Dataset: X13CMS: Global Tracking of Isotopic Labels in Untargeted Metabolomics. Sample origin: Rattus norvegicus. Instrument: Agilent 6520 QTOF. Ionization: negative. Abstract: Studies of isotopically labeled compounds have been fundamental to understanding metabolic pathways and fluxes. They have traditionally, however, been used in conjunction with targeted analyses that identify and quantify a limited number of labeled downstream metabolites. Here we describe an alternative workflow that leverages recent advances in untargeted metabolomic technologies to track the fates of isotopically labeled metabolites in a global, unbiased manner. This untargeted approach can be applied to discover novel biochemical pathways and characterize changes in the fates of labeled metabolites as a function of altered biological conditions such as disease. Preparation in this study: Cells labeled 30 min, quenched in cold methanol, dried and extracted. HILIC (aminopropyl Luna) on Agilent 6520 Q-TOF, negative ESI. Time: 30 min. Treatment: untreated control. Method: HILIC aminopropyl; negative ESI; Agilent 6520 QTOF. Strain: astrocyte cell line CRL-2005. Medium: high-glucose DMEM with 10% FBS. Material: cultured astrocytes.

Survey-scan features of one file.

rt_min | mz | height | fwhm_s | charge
17.79 | 880.966 | 2.9e3 | 13 | -
17.79 | 423.939 | 2.8e3 | 35 | -
17.79 | 877.895 | 2.7e3 | 23 | -
17.79 | 1041.891 | 2.7e3 | 36 | -
17.79 | 1101.931 | 2.7e3 | 13 | -
17.79 | 1088.880 | 2.4e3 | 10 | -
17.81 | 833.956 | 3.7e3 | 50 | -
17.81 | 766.901 | 3.3e3 | 55 | -
17.81 | 736.919 | 3.2e3 | 35 | -
17.81 | 974.904 | 2.8e3 | 51 | -
17.81 | 820.430 | 2.5e3 | 36 | -
17.81 | 847.908 | 2.5e3 | 38 | -
17.81 | 1195.877 | 2.5e3 | 28 | -
17.81 | 1346.854 | 2.4e3 | 12 | -
17.81 | 1110.879 | 2.4e3 | 20 | -
17.82 | 667.947 | 6.3e3 | 9 | -
17.82 | 1054.906 | 5.7e3 | 76 | -
17.82 | 818.928 | 3.9e3 | 41 | -
17.82 | 924.928 | 3.6e3 | 6 | -
17.82 | 931.901 | 3.3e3 | 53 | -
17.82 | 1064.910 | 2.7e3 | 10 | -
17.82 | 739.974 | 2.6e3 | 20 | -
17.82 | 1223.855 | 2.5e3 | 8 | -
17.82 | 1241.902 | 2.4e3 | 9 | -
17.82 | 1125.908 | 2.4e3 | 8 | -
17.84 | 767.899 | 3.3e3 | 53 | -
17.85 | 281.980 | 7.7e3 | 126 | -
17.85 | 447.983 | 5.0e3 | 80 | -
17.85 | 961.978 | 2.9e3 | 12 | -
17.85 | 1205.879 | 2.5e3 | 19 | 1
17.87 | 819.922 | 4.7e3 | 73 | -
17.87 | 1042.976 | 4.2e3 | 23 | -
17.87 | 842.936 | 4.1e3 | 5 | -
17.87 | 1194.861 | 3.3e3 | 43 | -
17.87 | 587.973 | 3.3e3 | 13 | -
17.87 | 989.871 | 2.6e3 | 13 | -
17.87 | 1170.852 | 2.5e3 | 9 | -
17.87 | 1317.863 | 2.5e3 | 32 | -
17.87 | 1248.863 | 2.4e3 | 13 | -
17.89 | 948.865 | 4.7e3 | 56 | -
17.89 | 670.942 | 4.3e3 | 87 | -
17.89 | 959.890 | 2.8e3 | 44 | -
17.89 | 1123.882 | 2.7e3 | 26 | -
17.89 | 1029.883 | 2.6e3 | 18 | -
17.89 | 1165.873 | 2.4e3 | 8 | -
17.89 | 1153.858 | 2.4e3 | 16 | -
17.90 | 947.894 | 2.7e3 | 36 | -
17.90 | 953.924 | 2.6e3 | 11 | -
17.90 | 678.958 | 2.5e3 | 25 | -
17.90 | 1006.887 | 2.5e3 | 8 | -
17.90 | 1111.869 | 2.4e3 | 21 | -
17.92 | 808.903 | 1.1e4 | 77 | -
17.92 | 693.993 | 4.2e3 | 24 | -
17.92 | 836.894 | 3.4e3 | 49 | -
17.92 | 283.978 | 3.4e3 | 64 | -
17.92 | 696.928 | 3.0e3 | 38 | -
17.92 | 474.993 | 2.9e3 | 68 | -
17.92 | 1007.918 | 2.7e3 | 8 | -
17.92 | 814.954 | 2.7e3 | 10 | -
17.92 | 857.982 | 2.7e3 | 18 | -
17.92 | 895.925 | 2.5e3 | 10 | -
17.92 | 779.427 | 2.4e3 | 18 | -
17.92 | 1160.906 | 2.4e3 | 10 | -
17.93 | 806.905 | 1.0e4 | 81 | -
17.93 | 586.015 | 5.2e3 | 17 | -
17.93 | 585.946 | 4.9e3 | 49 | -
17.93 | 611.990 | 4.4e3 | 33 | -
17.93 | 779.916 | 3.6e3 | 23 | -
17.93 | 587.944 | 3.4e3 | 8 | -
17.93 | 512.966 | 3.2e3 | 13 | -
17.93 | 505.940 | 2.9e3 | 19 | -
17.93 | 867.910 | 2.8e3 | 12 | -
17.93 | 890.414 | 2.5e3 | 16 | -
17.93 | 891.408 | 2.3e3 | 20 | -
17.95 | 774.033 | 8.0e3 | 36 | -
17.95 | 809.922 | 3.8e3 | 53 | -
17.95 | 1020.951 | 2.8e3 | 16 | -
17.95 | 1134.882 | 2.7e3 | 16 | -
17.95 | 1193.872 | 2.7e3 | 22 | -
17.95 | 1264.860 | 2.4e3 | 10 | -
17.96 | 843.946 | 3.7e3 | 8 | 2
17.96 | 848.902 | 3.6e3 | 69 | -
17.96 | 849.902 | 3.5e3 | 38 | -
17.96 | 818.911 | 3.0e3 | 16 | -
17.96 | 795.883 | 2.9e3 | 43 | -
17.96 | 1066.922 | 2.6e3 | 9 | -
17.96 | 1065.894 | 2.5e3 | 15 | -
17.96 | 1072.863 | 2.4e3 | 10 | -
17.98 | 890.904 | 8.7e3 | 77 | -
17.98 | 807.916 | 5.2e3 | 66 | -
17.98 | 918.888 | 3.0e3 | 49 | -
17.98 | 783.893 | 3.0e3 | 14 | -
18.00 | 724.903 | 1.1e4 | 81 | -
18.00 | 888.908 | 7.2e3 | 86 | 1
18.00 | 864.866 | 4.0e3 | 52 | -
18.00 | 669.971 | 3.7e3 | 26 | -
18.00 | 209.003 | 3.5e3 | 101 | -
18.00 | 877.883 | 3.2e3 | 22 | -
18.00 | 834.936 | 2.9e3 | 22 | -
18.00 | 949.885 | 2.8e3 | 43 | -
18.00 | 1170.836 | 2.8e3 | 11 | -
18.00 | 791.927 | 2.8e3 | 10 | -
18.00 | 859.917 | 2.7e3 | 11 | -
18.01 | 424.933 | 4.4e3 | 76 | -
18.01 | 761.934 | 3.0e3 | 5 | -
18.01 | 1236.848 | 2.5e3 | 21 | -
18.01 | 1032.862 | 2.4e3 | 40 | -
18.01 | 920.882 | 2.4e3 | 24 | -
18.03 | 263.012 | 7.5e3 | 242 | -
18.03 | 1030.871 | 4.2e3 | 46 | -
18.03 | 751.969 | 3.6e3 | 21 | -
18.03 | 892.902 | 3.6e3 | 77 | -
18.03 | 348.964 | 3.4e3 | 88 | -
18.03 | 430.967 | 3.2e3 | 69 | -
18.03 | 676.972 | 3.1e3 | 69 | -
18.03 | 1113.874 | 3.0e3 | 20 | -
18.03 | 950.864 | 2.9e3 | 58 | -
18.03 | 907.864 | 2.5e3 | 9 | -
18.03 | 873.931 | 2.5e3 | 7 | -
18.03 | 961.962 | 2.4e3 | 8 | -
18.04 | 587.986 | 3.7e3 | 5 | -
18.06 | 856.011 | 5.6e3 | 18 | -
18.06 | 588.940 | 4.4e3 | 97 | -
18.06 | 891.919 | 3.4e3 | 31 | -
18.06 | 512.969 | 2.9e3 | 85 | -
18.06 | 1088.830 | 2.8e3 | 12 | -
18.07 | 642.900 | 1.1e4 | 84 | -
18.07 | 506.938 | 3.9e3 | 81 | -
18.07 | 867.896 | 3.3e3 | 38 | -
18.07 | 1041.874 | 2.4e3 | 18 | -
18.09 | 562.897 | 1.1e4 | 84 | -
18.09 | 728.900 | 4.9e3 | 81 | -
18.09 | 946.869 | 3.4e3 | 48 | -
18.09 | 843.917 | 3.1e3 | 8 | -
18.09 | 215.033 | 2.9e3 | 23 | -
18.09 | 1077.920 | 2.7e3 | 7 | -
18.10 | 866.864 | 6.0e3 | 53 | -
18.10 | 924.824 | 3.2e3 | 8 | -
18.10 | 1028.869 | 2.7e3 | 39 | -
18.12 | 692.041 | 1.1e4 | 45 | -
18.12 | 810.902 | 4.4e3 | 95 | -
18.12 | 587.977 | 3.1e3 | 9 | -
18.12 | 783.893 | 2.8e3 | 16 | -
18.12 | 1031.887 | 2.6e3 | 28 | -
18.12 | 861.915 | 2.6e3 | 13 | -
18.12 | 563.956 | 2.4e3 | 12 | -
18.12 | 883.919 | 2.4e3 | 5 | -
18.14 | 644.900 | 1.1e4 | 83 | -
18.14 | 667.993 | 7.3e3 | 28 | -
18.14 | 782.863 | 5.6e3 | 75 | -
18.14 | 342.930 | 5.1e3 | 69 | -
18.14 | 1008.834 | 2.4e3 | 8 | -
18.15 | 889.926 | 4.1e3 | 24 | -
18.15 | 879.986 | 3.8e3 | 8 | -
18.15 | 669.979 | 3.7e3 | 20 | -
18.15 | 868.866 | 3.2e3 | 46 | -
18.15 | 754.894 | 3.2e3 | 61 | -
18.15 | 238.968 | 2.6e3 | 53 | -
18.15 | 1013.879 | 2.4e3 | 9 | -
18.17 | 586.002 | 7.0e3 | 10 | -
18.17 | 700.860 | 6.3e3 | 71 | -
18.17 | 505.995 | 3.8e3 | 11 | -
18.17 | 648.030 | 3.7e3 | 5 | -
18.17 | 785.896 | 3.0e3 | 18 | -
18.17 | 973.920 | 2.6e3 | 6 | -
18.18 | 784.862 | 7.9e3 | 55 | -
18.18 | 786.863 | 4.2e3 | 59 | -
18.18 | 564.898 | 4.0e3 | 77 | -
18.18 | 693.983 | 3.6e3 | 13 | -
18.18 | 761.916 | 2.9e3 | 13 | -
18.18 | 199.979 | 2.6e3 | 58 | -
18.18 | 1020.930 | 2.5e3 | 10 | -
18.18 | 743.866 | 2.4e3 | 8 | -
18.20 | 702.858 | 7.8e3 | 78 | -
18.20 | 1018.949 | 3.9e3 | 10 | -
18.20 | 119.973 | 3.1e3 | 93 | -
18.20 | 865.896 | 2.8e3 | 49 | -
18.20 | 775.964 | 2.5e3 | 8 | -
18.21 | 646.900 | 4.3e3 | 85 | -
18.21 | 402.975 | 3.8e3 | 68 | -
18.21 | 713.878 | 2.5e3 | 27 | -
18.23 | 560.898 | 1.1e4 | 82 | -
18.23 | 790.917 | 2.4e3 | 9 | -
18.25 | 586.011 | 7.3e3 | 42 | -
18.25 | 400.889 | 3.6e3 | 64 | -
18.25 | 924.834 | 3.2e3 | 21 | -
18.26 | 503.943 | 3.8e3 | 7 | -
18.26 | 842.823 | 3.6e3 | 41 | -
18.26 | 482.895 | 3.2e3 | 55 | -
18.26 | 1112.841 | 2.7e3 | 16 | -
18.26 | 737.893 | 2.6e3 | 7 | -
18.26 | 1031.874 | 2.4e3 | 8 | -
18.26 | 880.933 | 2.4e3 | 11 | -
18.28 | 704.858 | 4.4e3 | 61 | -
18.28 | 755.880 | 2.6e3 | 16 | -
18.29 | 320.970 | 4.2e3 | 95 | -
18.29 | 587.991 | 3.3e3 | 16 | -
18.29 | 505.940 | 2.7e3 | 21 | -
18.29 | 752.932 | 2.6e3 | 16 | -
18.29 | 310.988 | 2.6e3 | 65 | -
